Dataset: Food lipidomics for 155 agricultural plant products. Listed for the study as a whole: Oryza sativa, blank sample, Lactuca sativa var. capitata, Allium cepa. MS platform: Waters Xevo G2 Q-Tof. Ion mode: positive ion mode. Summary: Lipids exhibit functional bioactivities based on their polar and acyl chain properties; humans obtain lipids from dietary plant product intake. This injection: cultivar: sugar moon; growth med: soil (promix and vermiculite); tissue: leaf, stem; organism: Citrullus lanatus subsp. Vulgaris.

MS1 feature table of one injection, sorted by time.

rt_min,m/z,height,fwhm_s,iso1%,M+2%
6.53,870.702,9.4e2,10,-,-
6.53,706.639,8.3e2,5,-,-
6.53,551.549,6.6e2,7,-,-
6.53,183.152,6.0e2,26,-,-
6.53,629.575,5.3e2,6,-,-
6.53,461.384,5.2e2,14,-,-
6.53,830.708,4.9e2,6,-,-
6.53,114.096,3.2e2,7,-,-
6.55,749.623,1.5e3,8,-,-
6.55,765.610,3.9e2,8,-,-
6.55,823.681,3.6e2,8,-,-
6.56,391.283,1.6e3,79,-,-
6.56,829.693,1.5e3,6,-,-
6.56,904.535,1.4e3,5,-,-
6.56,650.616,1.3e3,5,-,-
6.56,906.541,9.4e2,5,-,-
6.56,1058.835,9.2e2,8,-,-
6.56,1059.824,7.7e2,7,43,-
6.56,773.272,5.4e2,6,-,-
6.56,652.649,5.1e2,5,-,-
6.56,788.599,3.7e2,8,-,-
6.58,812.647,1.1e3,5,-,-
6.58,780.635,9.1e2,4,-,-
6.58,854.693,9.0e2,4,-,-
6.58,149.024,8.0e2,19,-,-
6.58,338.342,7.0e2,6,-,-
6.58,680.669,5.2e2,4,-,-
6.58,155.121,4.9e2,9,-,-
6.60,679.654,1.0e3,6,-,-
6.60,1076.815,9.4e2,8,-,-
6.60,695.620,8.7e2,9,-,-
6.60,908.520,5.3e2,9,-,-
6.60,427.375,4.5e2,6,-,-
6.60,783.550,4.2e2,11,-,-
6.60,137.109,3.2e2,19,-,-
6.60,718.652,3.2e2,3,-,-
6.61,517.495,1.0e3,5,-,-
6.61,812.670,9.0e2,5,-,-
6.61,896.720,4.6e2,5,-,-
6.61,754.741,4.3e2,2,-,-
6.61,1436.941,3.7e2,10,-,-
6.62,1445.930,1.1e3,2,-,-
6.62,1467.910,6.4e2,9,-,-
6.62,727.701,6.1e2,3,-,-
6.62,884.718,6.1e2,6,-,-
6.62,873.741,5.9e2,3,-,-
6.62,844.682,5.2e2,5,-,-
6.62,1466.001,4.8e2,5,-,-
6.62,846.695,4.6e2,9,-,-
6.62,810.655,3.7e2,9,-,-
6.62,796.632,3.5e2,7,-,-
6.62,1032.801,1.1e3,3,71,28
6.62,757.557,9.9e2,4,-,-
6.62,128.109,8.9e2,11,-,-
6.62,866.691,7.2e2,5,-,-
6.62,544.546,6.4e2,5,38,-
6.62,714.507,5.3e2,6,-,-
6.62,199.173,5.0e2,10,-,-
6.62,1077.817,4.6e2,2,-,-
6.63,786.594,9.3e2,8,-,-
6.63,874.748,6.0e2,4,-,-
6.63,726.699,5.5e2,3,-,-
6.63,720.625,4.3e2,5,-,-
6.63,843.673,3.7e2,10,-,-
6.63,536.517,3.6e2,3,-,-
6.63,761.583,3.2e2,7,-,-
6.64,784.570,8.1e2,4,-,-
6.64,690.506,8.0e2,10,-,-
6.64,865.705,7.8e2,5,-,-
6.64,1001.813,7.4e2,5,-,-
6.64,1447.940,4.6e2,5,-,-
6.64,896.543,4.4e2,4,-,-
6.64,185.157,4.0e2,5,-,-
6.64,671.464,3.4e2,4,-,-
6.65,429.325,8.1e2,6,-,-
6.65,1468.914,3.7e2,10,-,-
6.65,142.126,3.6e2,12,-,-
6.67,188.961,1.0e3,25,-,-
6.67,710.480,6.8e2,7,-,-
6.67,535.499,6.8e2,5,-,-
6.67,888.744,4.3e2,4,-,-
6.68,865.681,1.3e3,6,49,-
6.68,907.520,5.4e2,14,-,-
6.68,125.111,4.5e2,7,-,-
6.68,716.519,4.0e2,6,-,-
6.68,903.777,4.4e2,6,-,-
6.68,924.756,4.4e2,4,-,-
6.69,147.934,9.6e2,41,-,-
6.69,778.535,5.3e2,15,-,-
6.70,760.574,7.8e2,4,-,-
6.70,409.385,5.1e2,19,-,-
6.70,883.678,5.0e2,2,-,-
6.70,688.494,8.7e2,1,-,-
6.70,183.155,6.7e2,4,-,-
6.70,1446.946,6.0e2,2,-,-
6.70,694.571,5.9e2,3,-,-
6.70,867.713,4.1e2,5,-,-
6.70,930.758,4.1e2,1,-,-
6.70,866.701,3.9e2,2,-,-
6.70,924.722,3.2e2,2,-,-
6.70,758.570,1.2e3,6,-,-
6.70,709.683,1.2e3,3,-,-
6.70,784.588,8.3e2,7,-,-
6.70,886.755,6.6e2,3,-,-
6.70,782.553,4.9e2,2,-,-
6.70,785.579,4.6e2,10,-,-
6.70,167.034,4.3e2,2,-,-
6.70,1445.960,4.0e2,2,-,-
6.71,912.749,1.5e3,4,-,-
6.71,677.554,8.4e2,2,-,-
6.71,929.596,7.8e2,3,-,-
6.71,392.289,6.8e2,4,-,-
6.71,1026.816,5.3e2,5,41,-
6.71,914.754,4.1e2,3,-,-
6.71,788.607,3.5e2,2,-,-
6.71,691.505,3.2e2,2,-,-
6.71,930.595,8.8e2,1,-,-
6.71,338.341,8.0e2,2,-,-
6.71,279.161,5.1e2,3,-,-
6.71,409.377,4.9e2,2,-,-
6.71,151.125,4.2e2,8,-,-
6.71,536.439,4.0e2,6,-,-
6.71,712.460,3.3e2,2,-,-
6.72,759.563,7.3e2,11,-,-
6.72,709.700,7.0e2,2,-,-
6.72,1026.800,4.5e2,5,-,-
6.72,1461.938,3.6e2,2,-,-
6.72,907.496,3.5e2,3,-,-
6.72,954.798,3.5e2,4,-,-
6.72,913.748,9.4e2,4,-,-
6.72,766.647,4.6e2,2,68,-
6.73,892.530,8.1e2,8,-,-
6.73,757.557,7.4e2,4,-,-
6.73,199.169,4.9e2,4,-,-
6.73,909.518,3.9e2,1,-,-
6.73,1446.913,3.7e2,3,-,-
6.73,118.089,5.0e2,3,-,-
6.73,155.114,4.7e2,2,-,-
6.73,207.163,4.3e2,15,-,-
6.73,886.735,3.8e2,2,-,-
6.74,535.508,1.1e3,18,-,-
6.74,780.538,6.3e2,2,-,-
6.74,786.581,4.9e2,3,51,-
6.74,930.620,4.2e2,3,-,-
6.74,112.118,3.6e2,2,-,-
6.74,780.553,9.2e2,7,-,-
6.74,929.629,5.8e2,4,-,-
6.74,739.690,3.9e2,2,-,-
6.74,149.933,1.1e3,4,-,-
6.74,712.482,8.4e2,8,-,-
6.74,536.429,7.1e2,2,-,-
6.74,850.612,5.7e2,4,74,-
6.75,1104.821,9.4e2,2,35,-
6.75,786.601,8.8e2,3,-,-
6.75,929.608,6.1e2,3,-,-
6.75,908.514,5.8e2,1,-,-
6.75,910.743,4.9e2,4,-,-
6.75,781.543,4.4e2,8,-,-
6.75,129.103,4.3e2,3,-,-
6.75,594.478,3.5e2,1,-,-
6.75,1100.858,3.4e2,2,-,-
6.75,554.443,7.5e2,9,-,-
6.75,907.535,6.2e2,4,-,-
6.75,696.681,5.5e2,1,-,-
6.75,931.618,3.3e2,2,-,-
6.75,725.592,3.2e2,2,-,-
6.76,391.287,1.5e3,4,-,-
6.76,912.725,8.1e2,1,-,-
6.76,872.695,7.7e2,5,-,-
6.76,782.537,4.4e2,2,-,-
6.76,1104.852,4.3e2,3,-,-
6.76,425.381,4.0e2,3,-,-
6.76,691.512,3.8e2,2,-,-
6.76,199.175,3.4e2,3,-,-
6.76,894.543,1.5e3,3,-,-
6.76,1108.808,7.8e2,2,37,-
6.76,139.125,6.1e2,4,-,-
6.76,722.640,5.5e2,4,-,-
6.76,748.676,5.2e2,1,-,-
6.76,913.771,4.3e2,1,-,-
6.77,749.623,1.4e3,3,-,-
6.77,872.710,7.6e2,8,-,-
6.77,690.500,8.0e2,1,-,-
6.77,1439.963,3.4e2,4,-,-
6.78,688.490,1.1e3,10,35,-
6.78,710.470,9.2e2,2,-,-
6.78,188.960,9.1e2,11,-,-
6.78,784.542,6.3e2,2,-,-
6.78,714.493,5.5e2,4,-,-
6.78,883.697,1.0e3,1,-,-
6.78,171.152,6.9e2,4,-,-
6.78,427.375,6.2e2,5,-,-
6.78,761.658,5.3e2,1,-,-
6.78,568.429,3.3e2,7,-,-
6.79,170.131,1.3e3,27,-,-
6.79,670.633,1.2e3,5,-,-
6.79,149.027,1.1e3,13,-,-
6.79,671.626,6.4e2,3,-,-
6.79,1064.790,5.8e2,3,-,-
6.79,763.696,3.2e2,2,-,-
6.79,338.347,5.2e2,8,-,-
6.79,893.551,1.5e3,3,-,-
6.79,871.689,1.5e3,6,-,-
6.79,758.570,1.4e3,4,-,-
6.79,437.462,1.1e3,2,-,-
6.79,708.656,1.1e3,5,-,-
6.79,670.612,1.0e3,4,-,-
6.79,190.959,8.8e2,3,-,-
6.79,714.517,8.2e2,2,-,-
6.79,895.543,8.2e2,5,-,-
6.79,155.122,7.1e2,2,-,-
6.79,740.719,5.0e2,5,-,-
6.79,565.549,4.1e2,4,-,-
6.79,712.661,4.0e2,2,-,-
6.79,167.035,3.9e2,2,-,-
6.79,874.546,3.6e2,3,-,-
6.80,708.646,8.2e2,2,-,-
6.80,690.518,6.8e2,4,-,-
6.80,671.649,5.6e2,5,-,-
6.80,207.164,5.0e2,8,-,-
6.80,857.505,3.8e2,3,-,-
6.81,552.426,6.8e2,3,-,-
6.81,593.470,4.9e2,3,-,-
6.81,744.694,4.3e2,7,-,-
6.81,757.554,4.1e2,5,-,-
6.81,1469.958,4.0e2,6,-,-
6.81,392.281,3.4e2,3,-,-
6.81,438.477,3.3e2,7,-,-
6.82,535.435,9.6e2,6,-,-
6.82,1462.981,8.9e2,3,-,-
6.82,1008.809,6.4e2,7,83,33
6.82,580.463,5.6e2,6,-,-
6.82,536.422,5.2e2,3,-,-
6.83,1052.821,1.3e3,6,-,-
6.83,788.600,4.6e2,8,-,-
6.84,1052.843,1.3e3,6,79,-
6.84,1463.937,1.2e3,2,-,-
6.84,758.711,7.6e2,7,47,-
6.84,766.635,6.0e2,4,-,-
6.84,872.696,5.5e2,3,-,-
6.84,1448.943,5.3e2,9,-,-
6.84,857.525,5.2e2,5,-,-
6.84,581.466,5.0e2,2,-,-
6.84,453.464,5.0e2,4,-,-
6.84,436.490,4.3e2,6,-,-
6.84,468.504,4.3e2,4,-,-
6.84,730.699,4.2e2,5,-,-
6.84,392.294,3.9e2,10,-,-
6.84,139.127,3.7e2,5,-,-
6.84,1447.934,3.6e2,7,-,-
6.84,859.692,3.6e2,5,-,-
6.85,698.666,1.5e3,5,68,-
6.85,701.660,4.7e2,6,-,-
6.85,1469.937,3.8e2,12,106,-
6.85,279.166,3.5e2,4,-,-
6.86,609.614,1.4e3,5,-,-
6.86,1438.983,6.4e2,4,59,-
6.86,427.381,6.2e2,5,-,-
6.86,781.539,6.1e2,3,-,-
6.86,787.607,4.6e2,4,-,-
6.86,909.251,4.4e2,5,-,-
6.87,437.473,1.2e3,6,-,-
6.87,809.549,4.0e2,5,-,-
6.87,1449.944,3.6e2,5,-,-
6.87,597.490,3.5e2,5,-,-
6.88,906.255,1.5e3,4,78,72
6.88,1466.983,7.8e2,9,-,-
6.88,716.522,5.9e2,5,-,-
6.88,901.033,4.9e2,4,-,-
6.88,780.541,4.4e2,5,76,-
6.88,910.258,4.3e2,4,-,-
6.88,692.629,3.7e2,5,-,-
6.89,907.279,6.4e2,3,-,-
6.89,1462.952,5.7e2,4,-,-
6.89,907.240,5.3e2,6,-,-
6.89,129.105,3.8e2,7,-,-
6.89,695.464,3.7e2,4,-,-
6.89,568.437,3.5e2,7,49,-
6.89,498.515,3.2e2,7,-,-
6.90,595.478,8.4e2,5,-,-
6.90,908.215,7.1e2,3,-,-
6.90,171.154,4.1e2,8,-,-
6.90,596.489,3.5e2,10,-,-
6.91,892.529,7.5e2,9,-,-
6.91,922.707,6.7e2,5,-,-
6.91,938.758,6.7e2,5,-,-
6.91,723.695,5.8e2,3,-,-
6.92,722.702,1.0e3,5,-,-
6.92,829.707,7.3e2,4,-,-
6.92,766.659,6.6e2,3,-,-
6.92,1034.815,5.8e2,3,-,-
6.92,392.286,4.9e2,6,-,-
6.92,338.339,4.2e2,8,-,-
6.93,901.536,8.3e2,4,86,-
6.93,927.753,7.5e2,4,-,-
6.93,1463.974,6.1e2,5,-,-
6.93,1448.963,5.9e2,7,-,-
6.93,486.767,5.5e2,5,-,-
6.93,1438.966,5.2e2,14,-,-
6.93,554.433,5.0e2,6,-,-
6.93,485.763,4.6e2,5,-,-
6.93,970.532,4.5e2,3,-,-
6.93,766.607,3.2e2,5,-,-
6.93,779.632,3.2e2,5,-,-
6.94,902.029,1.2e3,5,-,-
6.94,867.626,1.1e3,6,-,-
6.94,812.654,6.5e2,4,-,-
6.94,552.436,6.2e2,6,-,-
6.94,553.430,5.9e2,4,-,-
6.94,1116.849,5.4e2,4,-,-
6.94,926.756,4.9e2,5,-,-
6.95,766.625,5.0e2,3,-,-
6.95,890.044,4.4e2,4,-,-
6.95,767.658,3.7e2,3,-,-
6.95,975.808,3.2e2,3,-,-
6.96,812.635,7.8e2,2,-,-
6.96,873.563,6.1e2,4,-,-
6.96,188.964,4.0e2,2,-,-
6.96,553.461,3.3e2,3,-,-
6.97,690.500,1.1e3,6,-,-
6.97,149.932,8.8e2,6,-,-
6.97,537.442,3.9e2,5,-,-
6.97,874.581,3.4e2,7,-,-
6.97,1078.847,7.0e2,4,-,-
6.97,1010.831,6.4e2,4,68,-
6.97,887.752,5.9e2,3,-,-
6.97,476.873,3.3e2,3,-,-
6.97,857.507,3.2e2,6,-,-
6.97,758.560,1.1e3,9,-,-
6.97,688.486,1.0e3,2,-,-
6.97,1447.949,8.6e2,6,-,-
6.97,595.490,6.6e2,4,-,-
6.97,142.123,5.5e2,1,-,-
6.97,279.160,5.5e2,10,-,-
6.97,1117.834,3.6e2,2,-,-
6.97,665.606,3.4e2,5,-,-
6.97,693.452,3.4e2,1,-,-
6.98,756.552,1.3e3,2,36,-
6.98,409.377,7.5e2,3,-,-
6.98,734.656,6.7e2,2,-,-
6.98,681.667,4.3e2,3,-,-
6.98,892.510,3.7e2,5,-,-
6.98,715.500,3.4e2,2,-,-
6.98,886.748,1.2e3,4,-,-
6.98,171.150,1.0e3,3,-,-
6.98,552.426,8.4e2,6,-,-
6.98,760.598,4.2e2,1,-,-
6.98,723.697,4.1e2,1,-,-
6.98,895.570,4.1e2,1,-,-
6.98,710.479,3.8e2,4,-,-
6.99,170.130,1.0e3,11,-,-
6.99,895.534,8.7e2,2,-,-
6.99,786.590,8.6e2,1,-,-
6.99,907.525,3.6e2,4,-,-
6.99,758.573,1.0e3,6,53,31
6.99,190.959,8.4e2,24,-,-
6.99,155.120,5.4e2,3,-,-
6.99,209.079,4.4e2,2,-,-
7.00,724.726,9.2e2,3,-,-
7.00,155.117,6.7e2,4,-,-
7.00,681.682,3.4e2,2,-,-
7.00,846.288,1.4e3,4,-,-
7.00,188.961,1.3e3,4,-,-
7.00,114.093,8.5e2,4,-,-
7.00,689.682,7.2e2,1,-,-
7.00,125.109,7.0e2,2,-,-
7.00,392.285,6.3e2,3,-,-
7.00,427.386,5.5e2,2,-,-
7.00,1010.869,4.9e2,3,-,-
7.00,1469.939,4.4e2,2,-,-
7.00,578.581,4.4e2,2,-,-
7.01,786.606,5.5e2,4,42,-
7.01,784.607,5.0e2,2,-,-
7.01,129.100,4.7e2,3,-,-
7.01,125.105,3.7e2,4,-,-
7.01,579.567,3.6e2,2,-,-
7.01,695.456,3.4e2,4,-,-
7.01,887.747,4.3e2,2,-,-
7.02,847.289,1.1e3,4,61,66
7.02,1466.969,8.8e2,3,-,-
7.02,848.280,6.8e2,4,-,-
7.02,715.652,6.6e2,3,-,-
7.02,708.706,6.0e2,3,-,-
7.02,708.676,5.4e2,3,-,-
7.02,747.600,5.3e2,3,-,-
7.02,767.761,4.3e2,3,-,-
7.02,1029.839,4.1e2,2,-,-
7.02,709.688,3.6e2,3,-,-
7.02,876.705,1.3e3,4,51,-
7.02,747.624,4.7e2,3,-,-
7.02,894.542,1.1e3,14,-,-
7.02,595.477,1.1e3,2,33,-
7.02,111.094,8.6e2,5,-,-
7.02,877.694,6.0e2,2,-,-
7.02,156.139,5.1e2,2,-,-
7.02,778.537,3.5e2,3,-,-
7.03,707.677,1.3e3,2,-,-
7.03,765.731,8.7e2,4,-,-
7.03,725.713,8.6e2,2,-,-
7.03,301.219,5.4e2,2,-,-
